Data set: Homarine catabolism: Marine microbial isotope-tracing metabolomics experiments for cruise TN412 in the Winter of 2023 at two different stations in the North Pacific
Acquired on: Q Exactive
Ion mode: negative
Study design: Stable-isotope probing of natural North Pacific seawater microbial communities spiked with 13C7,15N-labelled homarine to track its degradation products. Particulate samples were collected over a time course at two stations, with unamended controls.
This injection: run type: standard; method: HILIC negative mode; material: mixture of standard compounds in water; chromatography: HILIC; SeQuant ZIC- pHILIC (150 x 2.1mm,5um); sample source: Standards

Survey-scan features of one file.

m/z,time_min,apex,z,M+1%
61.004,19.54,9.3e4,-,-
162.959,19.54,4.7e4,-,-
216.924,19.54,4.5e4,-,-
249.970,19.54,4.1e4,-,-
61.017,19.56,1.7e5,-,-
95.979,19.56,3.7e4,-,-
140.965,19.56,3.3e4,-,-
61.003,19.59,7.4e4,-,-
195.086,19.59,5.2e4,-,-
196.934,19.59,4.8e4,-,-
131.082,19.64,1.2e5,-,-
177.935,19.64,5.3e4,-,-
283.629,19.64,4.2e4,-,-
318.858,19.65,2.0e5,-,-
66.008,19.67,9.3e4,-,-
121.051,19.67,6.4e4,-,-
107.024,19.67,6.0e4,-,-
107.043,19.67,5.9e4,-,-
124.051,19.67,4.8e4,-,-
97.040,19.67,4.3e4,-,-
96.008,19.67,4.1e4,-,-
111.055,19.67,4.0e4,-,-
179.909,19.68,4.1e4,-,-
134.035,19.70,7.7e4,-,-
251.094,19.70,6.3e4,-,-
82.040,19.70,6.3e4,-,-
171.067,19.70,6.2e4,-,-
150.066,19.70,4.8e4,-,-
114.019,19.70,4.5e4,-,-
99.019,19.70,4.2e4,-,-
314.886,19.71,4.8e4,-,-
171.102,19.71,4.0e4,-,-
87.019,19.71,3.6e4,-,-
214.081,19.73,1.7e5,-,-
61.004,19.73,8.6e4,-,-
146.024,19.73,6.4e4,-,-
198.949,19.75,2.8e4,-,-
178.975,19.76,4.3e4,-,-
95.979,19.76,4.1e4,-,-
111.019,19.76,2.4e4,-,-
